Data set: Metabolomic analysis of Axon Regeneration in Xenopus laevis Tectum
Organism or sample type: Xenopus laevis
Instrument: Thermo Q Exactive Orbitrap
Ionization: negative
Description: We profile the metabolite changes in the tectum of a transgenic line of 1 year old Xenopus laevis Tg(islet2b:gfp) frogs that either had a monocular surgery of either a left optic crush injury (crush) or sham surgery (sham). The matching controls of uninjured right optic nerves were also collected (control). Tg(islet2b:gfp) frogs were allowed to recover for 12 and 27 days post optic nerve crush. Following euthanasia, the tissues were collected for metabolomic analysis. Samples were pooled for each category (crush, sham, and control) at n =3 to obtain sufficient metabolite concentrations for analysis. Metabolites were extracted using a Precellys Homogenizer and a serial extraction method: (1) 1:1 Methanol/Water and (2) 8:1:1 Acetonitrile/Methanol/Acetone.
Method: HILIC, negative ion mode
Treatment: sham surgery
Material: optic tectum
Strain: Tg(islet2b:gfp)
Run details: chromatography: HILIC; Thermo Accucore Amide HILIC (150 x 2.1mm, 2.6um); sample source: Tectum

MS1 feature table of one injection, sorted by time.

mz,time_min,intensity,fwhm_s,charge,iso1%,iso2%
225.0616,5.37,1.9e5,6,1,8,-
186.1033,5.37,1.7e5,6,1,10,-
136.8611,5.37,1.3e5,6,-,-,-
82.9529,5.37,1.1e5,4,-,-,-
282.0382,5.37,8.1e4,6,-,-,-
173.0845,5.37,8.1e4,6,1,11,-
272.0095,5.37,7.9e4,6,-,-,-
120.9268,5.37,7.7e4,6,-,-,-
146.9378,5.37,6.9e4,6,-,-,-
212.9208,5.37,6.7e4,6,-,-,-
148.0066,5.37,5.9e4,6,-,-,-
108.9009,5.37,5.9e4,3,-,-,-
204.9439,5.37,5.6e4,6,-,-,-
89.0233,5.37,5.1e4,5,-,-,-
189.9312,5.37,4.9e4,6,-,-,-
254.1249,5.37,4.3e4,6,1,13,-
110.8980,5.37,4.0e4,6,-,-,-
244.0959,5.37,3.5e4,6,-,-,-
381.1607,5.37,3.2e4,5,-,-,-
249.9420,5.37,3.2e4,5,-,-,-
194.9150,5.37,3.1e4,5,-,-,-
260.1409,5.37,2.8e4,6,1,13,-
215.1382,5.37,2.7e4,6,-,-,-
232.1092,5.37,2.4e4,5,-,-,-
274.8904,5.37,2.4e4,6,-,-,-
188.9327,5.37,2.4e4,5,-,-,-
182.0221,5.37,2.4e4,5,-,-,-
246.1250,5.37,2.3e4,6,-,-,-
321.2110,5.37,2.3e4,5,-,-,-
178.9038,5.37,2.2e4,6,-,-,-
222.0802,5.37,2.1e4,5,-,-,-
391.1897,5.37,1.9e4,4,-,-,-
75.0075,5.37,1.9e4,5,-,-,-
264.1359,5.37,1.9e4,6,-,-,-
88.0028,5.37,1.9e4,5,-,-,-
264.8614,5.37,1.8e4,6,-,-,-
276.0180,5.37,1.8e4,6,-,-,-
266.0886,5.37,1.7e4,6,-,-,-
186.9178,5.37,1.5e4,4,-,-,-
269.0883,5.37,1.5e4,5,-,-,-
136.1066,5.37,1.3e4,6,-,-,-
87.7159,5.37,1.3e4,4,-,-,-
224.0774,5.37,1.2e4,5,-,-,-
383.1578,5.37,1.2e4,4,-,-,-
209.0615,5.37,1.2e4,5,-,-,-
165.0218,5.37,1.2e4,5,-,-,-
238.0932,5.37,1.2e4,5,-,-,-
231.9317,5.37,1.1e4,4,-,-,-
327.0359,5.37,1.1e4,5,-,-,-
142.9810,5.37,1.0e4,5,-,-,-
161.0448,5.37,9.9e3,6,-,-,-
285.9089,5.37,9.6e3,5,-,-,-
145.9409,5.37,9.5e3,5,-,-,-
314.1127,5.37,9.0e3,4,-,-,-
138.0188,5.37,8.3e3,5,-,-,-
311.1692,5.37,7.2e3,5,-,-,-
251.1154,5.37,7.2e3,6,-,-,-
319.8879,5.37,6.6e3,8,-,-,-
217.8654,5.37,6.1e3,8,-,-,-
110.8989,5.37,5.5e3,4,-,-,-
172.8673,5.38,1.8e5,5,-,-,-
182.8962,5.38,1.1e5,6,-,-,-
138.8593,5.38,7.7e4,6,-,-,-
125.8993,5.38,5.5e4,6,-,-,-
126.8801,5.38,5.3e4,5,-,-,-
125.8982,5.38,3.8e4,6,-,-,-
84.9500,5.38,3.5e4,5,-,-,-
274.0066,5.38,3.4e4,5,-,-,-
157.8719,5.38,3.3e4,5,-,-,-
236.0961,5.38,3.2e4,5,-,-,-
256.0498,5.38,3.0e4,6,-,-,-
168.8749,5.38,2.1e4,5,-,-,-
156.0560,5.38,1.9e4,3,-,-,-
127.8964,5.38,1.8e4,6,-,-,-
140.9852,5.38,1.8e4,6,-,-,-
252.1090,5.38,1.7e4,5,-,-,-
186.8831,5.38,1.7e4,6,-,-,-
181.8995,5.38,1.5e4,5,-,-,-
192.8630,5.38,1.1e4,6,-,-,-
164.1017,5.38,9.8e3,5,-,-,-
285.0364,5.38,9.6e3,7,-,-,-
163.8388,5.38,8.5e3,7,-,-,-
180.0590,5.38,7.3e3,5,-,-,-
210.0712,5.38,5.8e3,8,-,-,-
137.0082,5.47,1.3e4,4,-,-,-
91.0012,5.51,9.2e4,7,-,-,-
172.0843,5.51,4.6e4,8,-,-,-
132.8694,5.51,1.1e4,10,-,-,-
325.1848,5.51,1.1e4,8,-,-,-
275.0076,5.51,1.1e4,8,-,-,-
242.0520,5.51,8.2e3,9,-,-,-
293.1764,5.51,7.4e3,7,-,-,-
178.8147,5.51,7.1e3,6,-,-,-
112.8951,5.51,5.7e3,7,-,-,-
102.9557,5.54,1.9e5,4,-,-,-
231.0817,5.54,1.8e5,15,-,-,-
125.8982,5.54,1.8e5,4,1,7,55
179.0556,5.54,1.7e5,5,1,8,-
245.0436,5.54,1.6e5,4,1,5,29
221.8005,5.54,1.4e5,4,-,-,-
158.9904,5.54,1.4e5,5,1,4,-
84.9500,5.54,1.4e5,4,-,-,-
235.0838,5.54,1.4e5,4,1,10,-
148.0066,5.54,1.2e5,5,-,-,-
173.0846,5.54,1.2e5,4,1,7,-
126.8801,5.54,1.1e5,6,-,-,-
250.1120,5.54,1.1e5,5,1,9,33
223.7985,5.54,1.1e5,4,1,13,68
196.9467,5.54,1.0e5,5,-,-,-
236.0962,5.54,1.0e5,4,1,9,32
255.0726,5.54,9.5e4,4,1,6,-
204.9439,5.54,9.5e4,6,-,-,-
223.0499,5.54,9.1e4,4,-,-,-
157.8719,5.54,8.7e4,4,-,-,-
194.9150,5.54,8.1e4,5,-,-,-
222.0803,5.54,8.0e4,4,1,11,37
146.9378,5.54,8.0e4,5,-,-,-
206.0127,5.54,7.8e4,4,-,-,-
282.0382,5.54,7.1e4,8,-,-,-
184.8861,5.54,7.1e4,5,-,-,-
293.0496,5.54,7.0e4,5,-,-,-
135.9702,5.54,7.0e4,4,-,-,-
128.0344,5.54,6.9e4,5,1,4,-
104.9528,5.54,6.8e4,4,-,-,-
120.9269,5.54,6.7e4,7,-,-,-
269.0884,5.54,6.7e4,4,1,7,-
108.9009,5.54,6.3e4,7,-,-,-
232.1093,5.54,5.7e4,4,-,-,-
189.9311,5.54,5.3e4,6,-,-,-
130.9568,5.54,5.3e4,6,-,-,-
212.9790,5.54,5.3e4,17,-,-,-
244.0959,5.54,5.1e4,8,-,-,-
212.9208,5.54,5.1e4,6,-,-,-
182.0221,5.54,5.1e4,5,-,-,-
179.9023,5.54,5.0e4,7,-,-,-
186.9178,5.54,4.9e4,4,-,-,-
186.8831,5.54,4.8e4,4,-,-,-
248.8873,5.54,4.8e4,4,-,-,-
258.9162,5.54,4.6e4,6,-,-,-
158.8461,5.54,4.3e4,6,-,-,-
391.1898,5.54,4.3e4,4,-,-,-
260.1409,5.54,4.3e4,4,-,-,-
168.8749,5.54,4.1e4,6,-,-,-
185.0758,5.54,4.0e4,3,-,-,-
92.9269,5.54,3.9e4,4,-,-,-
171.8705,5.54,3.8e4,6,-,-,-
178.9038,5.54,3.7e4,6,-,-,-
135.0750,5.54,3.7e4,7,-,-,-
264.9349,5.54,3.6e4,5,-,-,-
262.1202,5.54,3.6e4,6,-,-,-
156.0560,5.54,3.5e4,4,-,-,-
110.8980,5.54,3.5e4,8,-,-,-
209.0617,5.54,3.5e4,4,-,-,-
202.8919,5.54,3.3e4,5,-,-,-
157.8705,5.54,3.3e4,5,-,-,-
169.8734,5.54,3.2e4,7,-,-,-
116.9275,5.54,3.2e4,4,-,-,-
165.0006,5.54,3.2e4,4,-,-,-
100.0029,5.54,3.1e4,6,-,-,-
188.9328,5.54,3.1e4,4,-,-,-
159.8688,5.54,3.1e4,4,-,-,-
254.9059,5.54,3.0e4,4,-,-,-
254.1249,5.54,3.0e4,8,-,-,-
166.8327,5.54,3.0e4,5,-,-,-
246.1250,5.54,3.0e4,7,-,-,-
328.1285,5.54,2.9e4,7,-,-,-
280.9089,5.54,2.9e4,4,-,-,-
264.1358,5.54,2.7e4,5,-,-,-
192.0511,5.54,2.7e4,5,-,-,-
274.8904,5.54,2.7e4,7,-,-,-
421.2273,5.54,2.7e4,7,1,13,-
103.0139,5.54,2.6e4,6,-,-,-
132.8695,5.54,2.4e4,6,-,-,-
196.9121,5.54,2.4e4,5,-,-,-
94.9239,5.54,2.4e4,5,-,-,-
127.0003,5.54,2.3e4,6,-,-,-
423.2080,5.54,2.3e4,4,-,-,-
181.8995,5.54,2.3e4,6,-,-,-
345.1841,5.54,2.3e4,6,-,-,-
68.9945,5.54,2.1e4,8,-,-,-
161.8417,5.54,2.1e4,6,-,-,-
305.9638,5.54,2.1e4,4,-,-,-
263.0181,5.54,2.0e4,6,-,-,-
270.8801,5.54,2.0e4,4,-,-,-
105.9594,5.54,2.0e4,4,-,-,-
140.9853,5.54,2.0e4,5,-,-,-
184.0192,5.54,1.9e4,6,-,-,-
150.9408,5.54,1.9e4,6,-,-,-
299.0696,5.54,1.8e4,6,-,-,-
163.8388,5.54,1.8e4,4,-,-,-
307.9613,5.54,1.8e4,4,-,-,-
142.9810,5.54,1.7e4,5,-,-,-
230.0785,5.54,1.7e4,5,-,-,-
293.0898,5.54,1.7e4,6,-,-,-
121.0035,5.54,1.6e4,7,-,-,-
323.0601,5.54,1.6e4,7,-,-,-
117.0184,5.54,1.6e4,5,-,-,-
254.7630,5.54,1.6e4,7,-,-,-
332.8491,5.54,1.6e4,6,-,-,-
150.9247,5.54,1.6e4,5,-,-,-
